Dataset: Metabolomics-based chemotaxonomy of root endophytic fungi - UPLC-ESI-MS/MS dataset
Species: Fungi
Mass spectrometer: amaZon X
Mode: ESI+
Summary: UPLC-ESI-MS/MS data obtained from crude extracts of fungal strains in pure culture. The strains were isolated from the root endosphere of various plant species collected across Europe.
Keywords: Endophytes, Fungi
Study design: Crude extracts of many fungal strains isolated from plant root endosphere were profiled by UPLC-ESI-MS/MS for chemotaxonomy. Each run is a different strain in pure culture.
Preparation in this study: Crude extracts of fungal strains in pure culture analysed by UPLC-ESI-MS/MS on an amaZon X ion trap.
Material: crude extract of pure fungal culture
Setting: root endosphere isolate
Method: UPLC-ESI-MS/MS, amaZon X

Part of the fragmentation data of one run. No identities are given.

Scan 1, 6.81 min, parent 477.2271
{461.088 [6] 460.255 [24] 459.250 [100] 458.205 [6] 442.321 [5] 441.278 [25] 371.183 [7] 353.206 [5] 313.127 [6] 283.116 [5]}

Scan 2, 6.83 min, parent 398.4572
{381.066 [42] 380.056 [28] 379.049 [100] 371.034 [77] 369.071 [23] 355.205 [34] 351.087 [37] 339.078 [29] 323.059 [63] 181.013 [26]}

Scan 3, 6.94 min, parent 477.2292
{461.081 [7] 460.216 [25] 459.254 [100] 458.221 [18] 457.221 [35] 441.272 [23] 439.233 [11] 353.196 [6] 335.197 [7] 299.113 [7]}

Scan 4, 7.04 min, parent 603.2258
{587.145 [22] 586.200 [23] 585.058 [45] 584.061 [51] 566.155 [7] 559.007 [7] 422.137 [6] 410.136 [6] 314.090 [10] 313.074 [100]}

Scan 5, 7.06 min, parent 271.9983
{255.126 [9] 253.980 [24] 253.011 [100] 252.075 [7] 244.116 [4] 226.187 [10] 217.046 [6] 211.117 [3] 193.023 [74] 186.212 [5]}

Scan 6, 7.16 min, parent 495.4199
{479.135 [13] 478.125 [4] 475.996 [3] 467.110 [4] 466.108 [6] 465.091 [21] 437.162 [5] 388.168 [27] 387.173 [100] 329.208 [3]}

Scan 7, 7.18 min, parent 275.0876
{257.094 [6] 256.054 [12] 255.027 [12] 245.092 [5] 229.127 [6] 228.107 [7] 213.144 [5] 194.053 [11] 193.009 [100] 177.020 [6]}

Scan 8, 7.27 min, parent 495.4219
{479.134 [60] 478.199 [31] 477.082 [62] 476.196 [32] 465.182 [20] 458.235 [11] 450.144 [14] 388.165 [16] 387.186 [100] 313.088 [17]}

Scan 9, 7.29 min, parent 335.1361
{317.111 [30] 315.135 [17] 308.131 [16] 307.116 [100] 276.080 [15] 250.058 [9] 221.080 [22] 217.030 [19] 201.063 [53] 132.128 [22]}

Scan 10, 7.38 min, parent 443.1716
{426.270 [40] 425.270 [100] 423.224 [25] 407.263 [31] 355.177 [39] 337.150 [17] 297.165 [34] 295.181 [22] 269.138 [18] 267.151 [23]}

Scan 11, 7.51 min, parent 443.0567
{426.268 [8] 425.241 [33] 424.333 [33] 423.305 [100] 407.260 [8] 406.335 [10] 405.312 [24] 373.164 [7] 239.138 [7] 203.188 [10]}

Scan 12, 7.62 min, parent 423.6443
{407.296 [5] 406.332 [28] 405.303 [100] 353.163 [4] 281.179 [3] 253.186 [4] 217.199 [4] 204.152 [3] 203.164 [14] 201.165 [5]}

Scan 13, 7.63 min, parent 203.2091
{175.131 [38] 162.113 [8] 161.101 [100] 147.109 [51] 135.169 [7] 133.102 [38] 121.130 [19] 119.102 [35] 107.130 [16] 105.071 [11]}

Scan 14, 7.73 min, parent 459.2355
{443.244 [24] 442.253 [28] 441.228 [89] 440.286 [30] 439.242 [100] 423.268 [31] 421.278 [20] 381.205 [26] 325.146 [18] 255.135 [25]}

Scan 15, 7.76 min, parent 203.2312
{175.175 [29] 162.210 [17] 161.131 [100] 149.144 [25] 147.137 [41] 133.113 [40] 123.102 [87] 121.080 [25] 119.136 [21] 105.067 [14]}

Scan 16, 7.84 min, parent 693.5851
{676.292 [19] 675.298 [59] 667.267 [10] 666.306 [46] 665.360 [100] 648.336 [20] 647.312 [33] 567.287 [13] 566.278 [19] 552.233 [11]}

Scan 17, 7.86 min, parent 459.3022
{442.262 [27] 441.265 [100] 439.273 [31] 423.292 [27] 371.184 [21] 353.229 [13] 311.179 [14] 283.191 [16] 207.092 [13] 189.139 [15]}

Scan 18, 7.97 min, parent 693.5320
{676.286 [23] 675.299 [47] 667.314 [14] 666.372 [50] 665.350 [100] 648.314 [32] 647.344 [48] 567.256 [13] 566.279 [17] 552.316 [11]}

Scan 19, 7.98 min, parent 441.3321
{424.251 [29] 423.254 [100] 422.164 [38] 405.213 [33] 395.119 [14] 353.193 [13] 333.101 [14] 315.158 [20] 313.219 [14] 285.159 [12]}

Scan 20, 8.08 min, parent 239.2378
{222.083 [10] 219.147 [10] 206.050 [100] 203.114 [14] 201.114 [6] 191.991 [13] 161.020 [10] 156.114 [8] 135.145 [8] 120.959 [61]}

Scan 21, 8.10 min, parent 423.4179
{407.288 [53] 406.165 [44] 405.301 [100] 387.065 [22] 369.095 [31] 351.112 [31] 295.192 [33] 251.092 [14] 243.089 [23] 190.991 [20]}

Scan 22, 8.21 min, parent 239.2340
{222.167 [8] 220.077 [12] 219.151 [41] 210.209 [6] 206.983 [13] 206.075 [100] 201.232 [8] 192.031 [25] 182.178 [6] 121.134 [7]}

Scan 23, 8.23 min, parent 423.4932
{407.187 [13] 406.155 [21] 405.245 [100] 404.283 [22] 387.181 [15] 377.228 [11] 353.160 [12] 297.237 [18] 295.210 [13] 293.229 [10]}

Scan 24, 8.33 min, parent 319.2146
{292.144 [20] 291.127 [100] 289.071 [5] 234.131 [8] 232.127 [5] 205.070 [26] 202.100 [11] 201.107 [79] 188.053 [19] 132.150 [20]}

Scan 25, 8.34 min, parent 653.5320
{636.977 [10] 636.185 [5] 626.230 [7] 625.326 [18] 507.216 [32] 506.272 [100] 478.334 [5] 408.245 [6] 407.194 [34] 294.116 [11]}

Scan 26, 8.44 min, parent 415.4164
{397.171 [16] 295.042 [38] 279.043 [8] 277.029 [14] 251.131 [4] 247.015 [7] 133.110 [16] 127.078 [11] 120.116 [13] 119.132 [100]}

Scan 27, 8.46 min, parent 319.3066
{292.117 [17] 291.116 [100] 260.060 [7] 234.132 [12] 206.095 [7] 205.095 [28] 202.096 [11] 201.108 [90] 188.091 [17] 132.120 [23]}

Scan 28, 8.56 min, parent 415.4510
{397.059 [12] 373.041 [5] 296.022 [5] 295.073 [39] 277.049 [10] 246.937 [5] 133.105 [14] 127.006 [9] 120.153 [11] 119.121 [100]}

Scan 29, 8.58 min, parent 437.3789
{421.029 [4] 420.107 [9] 419.003 [29] 417.976 [100] 407.169 [5] 392.130 [5] 318.153 [7] 305.090 [4] 304.121 [12] 303.045 [90]}

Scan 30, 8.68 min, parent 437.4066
{421.318 [11] 420.168 [11] 419.035 [34] 418.015 [100] 407.146 [4] 391.102 [5] 333.171 [4] 323.183 [6] 318.130 [9] 303.101 [23]}
